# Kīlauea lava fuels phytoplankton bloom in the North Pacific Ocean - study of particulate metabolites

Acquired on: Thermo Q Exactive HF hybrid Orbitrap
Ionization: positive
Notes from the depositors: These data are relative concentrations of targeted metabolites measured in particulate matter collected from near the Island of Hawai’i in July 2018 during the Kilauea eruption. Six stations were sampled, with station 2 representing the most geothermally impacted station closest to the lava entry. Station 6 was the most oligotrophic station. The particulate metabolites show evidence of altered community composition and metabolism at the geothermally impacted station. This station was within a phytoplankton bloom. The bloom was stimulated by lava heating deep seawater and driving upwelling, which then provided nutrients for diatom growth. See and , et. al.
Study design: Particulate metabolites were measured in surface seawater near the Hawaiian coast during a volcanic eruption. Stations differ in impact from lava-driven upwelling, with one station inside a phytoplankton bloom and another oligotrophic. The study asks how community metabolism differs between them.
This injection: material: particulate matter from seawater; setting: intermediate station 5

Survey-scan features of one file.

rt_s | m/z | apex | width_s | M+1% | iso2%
31 | 111.0920 | 6.3e5 | 2 | - | -
31 | 164.0669 | 5.5e5 | 1 | - | -
31 | 141.0510 | 5.0e5 | 1 | - | -
31 | 109.0764 | 3.0e5 | 4 | - | -
31 | 136.0618 | 2.6e5 | 2 | - | -
31 | 112.0873 | 1.8e5 | 2 | - | -
32 | 200.9723 | 8.6e5 | 3 | - | -
32 | 159.9692 | 6.2e5 | 3 | - | -
32 | 189.9591 | 4.9e5 | 3 | - | -
32 | 156.9661 | 4.1e5 | 3 | - | -
32 | 90.9482 | 3.4e5 | 2 | - | -
32 | 96.9614 | 2.9e5 | 2 | - | -
32 | 159.9647 | 2.3e5 | 2 | 21 | -
32 | 132.0037 | 2.3e5 | 3 | - | -
32 | 169.9976 | 1.7e5 | 3 | - | -
32 | 166.9431 | 1.6e5 | 3 | - | -
32 | 135.9454 | 1.5e5 | 2 | - | -
32 | 214.0037 | 1.4e5 | 3 | - | -
32 | 97.9692 | 1.4e5 | 2 | - | -
32 | 103.9560 | 1.3e5 | 3 | - | -
32 | 184.9609 | 1.0e5 | 3 | - | -
32 | 236.9386 | 1.0e5 | 3 | - | -
32 | 303.8839 | 8.2e4 | 3 | - | -
32 | 97.0765 | 7.6e4 | 3 | - | -
32 | 217.9539 | 7.2e4 | 3 | - | -
32 | 108.5179 | 7.1e4 | 1 | - | -
32 | 275.8890 | 5.7e4 | 3 | - | -
32 | 125.0824 | 5.5e4 | 4 | - | -
32 | 202.9511 | 4.9e4 | 1 | - | -
32 | 129.9514 | 4.5e4 | 3 | - | -
32 | 296.8562 | 4.4e4 | 2 | - | -
32 | 126.9645 | 4.2e4 | 3 | - | -
32 | 114.9718 | 6.0e5 | 3 | - | -
32 | 137.9875 | 5.6e5 | 3 | - | -
32 | 165.9829 | 5.2e5 | 3 | - | -
32 | 122.0194 | 4.3e5 | 2 | - | -
32 | 102.0134 | 4.3e5 | 3 | - | -
32 | 150.0142 | 3.8e5 | 3 | - | -
32 | 146.9613 | 3.5e5 | 3 | - | -
32 | 111.9847 | 3.4e5 | 3 | - | -
32 | 227.9828 | 2.8e5 | 3 | - | -
32 | 121.9664 | 2.5e5 | 3 | - | -
32 | 107.9508 | 1.6e5 | 2 | - | -
32 | 354.0332 | 1.4e5 | 3 | - | -
32 | 126.9556 | 1.3e5 | 3 | - | -
32 | 191.9561 | 1.2e5 | 3 | - | -
32 | 123.9646 | 1.2e5 | 3 | - | -
32 | 178.1226 | 1.2e5 | 3 | - | -
32 | 127.9669 | 7.8e4 | 3 | - | -
32 | 207.9251 | 7.6e4 | 3 | - | -
32 | 189.9798 | 7.5e4 | 3 | - | -
32 | 214.9875 | 6.7e4 | 3 | - | -
32 | 125.9613 | 6.5e4 | 3 | - | -
32 | 167.9820 | 6.3e4 | 3 | - | -
32 | 168.9402 | 5.9e4 | 3 | - | -
32 | 104.0090 | 3.4e4 | 2 | - | -
32 | 97.0289 | 3.3e5 | 3 | - | -
32 | 130.0864 | 1.5e5 | 4 | - | -
32 | 98.9846 | 5.8e4 | 3 | - | -
32 | 209.9222 | 5.5e4 | 3 | - | -
32 | 293.9994 | 5.3e4 | 3 | - | -
32 | 229.0031 | 5.1e4 | 3 | - | -
33 | 139.9822 | 7.3e4 | 3 | - | -
33 | 247.4679 | 6.3e4 | 3 | - | -
33 | 282.8567 | 3.8e4 | 3 | - | -
33 | 111.0444 | 1.4e5 | 3 | - | -
33 | 339.0687 | 9.1e4 | 3 | - | -
33 | 135.0441 | 7.5e4 | 4 | - | -
33 | 104.0710 | 6.4e4 | 4 | - | -
33 | 160.9869 | 5.3e4 | 3 | - | -
33 | 125.0235 | 4.7e4 | 2 | - | -
33 | 117.5496 | 3.5e4 | 2 | - | -
33 | 115.0756 | 6.7e5 | 4 | 7 | -
33 | 108.0448 | 4.4e5 | 4 | 7 | -
33 | 155.9935 | 1.7e5 | 3 | - | -
33 | 235.9730 | 7.6e4 | 2 | - | -
33 | 137.0961 | 5.8e4 | 3 | - | -
33 | 97.0081 | 5.7e4 | 3 | - | -
33 | 143.9748 | 4.9e4 | 3 | - | -
33 | 231.0189 | 4.8e4 | 2 | - | -
33 | 127.4722 | 3.9e4 | 2 | - | -
33 | 105.0702 | 3.8e4 | 1 | - | -
33 | 104.0266 | 3.7e4 | 2 | - | -
33 | 193.0384 | 3.5e4 | 1 | - | -
33 | 170.9577 | 3.5e4 | 2 | - | -
34 | 138.4800 | 6.4e5 | 3 | - | -
34 | 148.0185 | 5.8e5 | 3 | - | -
34 | 101.0601 | 5.7e5 | 4 | 5 | -
34 | 94.0656 | 4.8e5 | 3 | - | -
34 | 113.0600 | 4.2e5 | 4 | - | -
34 | 97.0653 | 3.9e5 | 3 | - | -
34 | 96.0029 | 3.7e5 | 4 | - | -
34 | 176.0134 | 3.6e5 | 3 | - | -
34 | 173.0302 | 3.2e5 | 3 | - | -
34 | 139.1118 | 3.1e5 | 3 | - | -
34 | 199.0295 | 2.6e5 | 3 | - | -
34 | 171.0345 | 2.5e5 | 2 | - | -
34 | 125.0962 | 2.4e5 | 3 | - | -
34 | 213.9830 | 2.0e5 | 3 | - | -
34 | 231.1162 | 1.8e5 | 3 | - | -
34 | 166.9908 | 1.7e5 | 3 | - | -
34 | 138.9801 | 1.4e5 | 3 | - | -
34 | 153.1274 | 1.3e5 | 3 | - | -
34 | 133.9681 | 1.1e5 | 3 | - | -
34 | 174.9946 | 1.0e5 | 3 | - | -
34 | 171.1379 | 1.0e5 | 2 | - | -
34 | 198.0106 | 9.8e4 | 3 | - | -
34 | 109.0652 | 9.5e4 | 3 | - | -
34 | 237.9378 | 9.3e4 | 3 | - | -
34 | 224.4649 | 9.2e4 | 3 | - | -
34 | 137.0597 | 9.2e4 | 3 | - | -
34 | 216.0542 | 8.2e4 | 2 | - | -
34 | 155.1066 | 7.8e4 | 2 | - | -
34 | 222.1125 | 6.4e4 | 3 | - | -
34 | 196.0168 | 6.2e4 | 3 | - | -
34 | 223.0966 | 6.2e4 | 2 | - | -
34 | 168.9605 | 6.0e4 | 2 | - | -
34 | 126.9825 | 6.0e4 | 2 | - | -
34 | 98.0605 | 5.8e4 | 4 | - | -
34 | 252.9368 | 5.6e4 | 3 | - | -
34 | 114.0553 | 5.6e4 | 4 | - | -
34 | 235.9597 | 5.5e4 | 3 | - | -
34 | 198.0009 | 5.2e4 | 2 | - | -
34 | 96.0449 | 4.9e4 | 2 | - | -
34 | 123.0555 | 4.3e4 | 2 | - | -
34 | 184.0428 | 4.0e4 | 2 | - | -
34 | 200.0076 | 3.7e4 | 2 | - | -
34 | 119.0494 | 3.7e4 | 2 | - | -
34 | 137.1325 | 3.5e4 | 2 | - | -
34 | 102.0917 | 6.8e5 | 3 | 5 | -
34 | 111.0808 | 3.9e5 | 3 | - | -
34 | 143.1067 | 3.8e5 | 3 | - | -
34 | 95.0189 | 3.8e5 | 3 | - | -
34 | 114.0916 | 3.3e5 | 3 | - | -
34 | 127.0755 | 3.2e5 | 3 | - | -
34 | 122.0603 | 3.1e5 | 3 | - | -
34 | 136.0216 | 3.0e5 | 3 | - | -
34 | 113.0964 | 2.4e5 | 3 | - | -
34 | 100.1125 | 2.3e5 | 3 | - | -
34 | 95.0860 | 2.2e5 | 3 | - | -
34 | 99.0444 | 1.8e5 | 3 | - | -
34 | 109.1015 | 1.8e5 | 3 | - | -
34 | 210.0584 | 1.8e5 | 3 | - | -
34 | 139.0754 | 1.7e5 | 3 | - | -
34 | 196.0480 | 1.6e5 | 3 | - | -
34 | 125.0599 | 1.6e5 | 3 | - | -
34 | 260.9538 | 1.5e5 | 2 | - | -
34 | 127.1119 | 1.4e5 | 3 | - | -
34 | 157.1223 | 1.3e5 | 3 | - | -
34 | 251.9289 | 1.3e5 | 3 | - | -
34 | 116.0709 | 1.1e5 | 4 | - | -
34 | 153.0910 | 1.1e5 | 3 | - | -
34 | 121.1014 | 9.5e4 | 3 | - | -
34 | 151.1118 | 7.6e4 | 2 | - | -
34 | 215.9800 | 6.9e4 | 3 | - | -
34 | 133.0649 | 4.9e4 | 2 | - | -
34 | 155.0703 | 4.3e4 | 2 | - | -
34 | 171.1016 | 3.7e4 | 1 | - | -
34 | 116.1073 | 1.3e5 | 2 | - | -
35 | 161.0142 | 8.6e5 | 1 | - | -
35 | 146.9804 | 8.5e5 | 6 | - | -
35 | 274.4601 | 8.4e5 | 2 | - | -
35 | 255.9448 | 7.4e5 | 1 | - | -
35 | 280.4779 | 7.1e5 | 1 | - | -
35 | 129.9794 | 6.8e5 | 1 | - | -
35 | 200.0768 | 6.0e5 | 1 | - | -
35 | 159.0503 | 5.5e5 | 1 | - | -
35 | 279.9595 | 9.1e5 | 4 | - | -
35 | 103.5512 | 8.8e5 | 2 | - | -
35 | 346.9185 | 8.7e5 | 2 | - | -
35 | 330.9406 | 8.3e5 | 1 | - | -
35 | 261.4614 | 7.6e5 | 2 | - | -
35 | 117.0607 | 7.0e5 | 2 | - | -
35 | 140.5337 | 6.4e5 | 2 | - | -
35 | 239.0337 | 6.2e5 | 2 | - | -
36 | 341.4190 | 9.0e5 | 2 | - | -
36 | 333.4302 | 7.8e5 | 2 | - | -
36 | 432.9365 | 6.9e5 | 3 | - | -
36 | 122.6890 | 6.8e5 | 2 | - | -
36 | 123.3935 | 6.7e5 | 2 | - | -
36 | 326.6122 | 6.7e5 | 2 | 92 | -
36 | 222.6079 | 8.9e5 | 3 | - | -
36 | 128.4950 | 8.8e5 | 3 | - | -
36 | 433.9330 | 8.6e5 | 3 | - | -
36 | 102.5328 | 8.4e5 | 3 | - | -
36 | 139.9853 | 8.2e5 | 3 | - | -
36 | 121.9923 | 8.1e5 | 3 | - | -
36 | 372.2506 | 7.2e5 | 2 | - | -
36 | 360.4412 | 6.6e5 | 2 | - | -
36 | 105.4925 | 9.1e5 | 2 | - | -
36 | 327.2785 | 9.1e5 | 2 | 97 | -
36 | 98.5507 | 9.0e5 | 3 | - | -
36 | 265.9667 | 8.8e5 | 4 | - | -
36 | 300.4412 | 8.8e5 | 2 | - | -
36 | 357.9199 | 7.9e5 | 2 | - | -
36 | 299.9495 | 7.2e5 | 2 | - | -
36 | 234.9824 | 7.0e5 | 2 | - | -
36 | 412.8959 | 6.9e5 | 2 | - | -
36 | 324.5996 | 6.7e5 | 2 | - | -
36 | 410.9169 | 5.9e5 | 3 | - | -
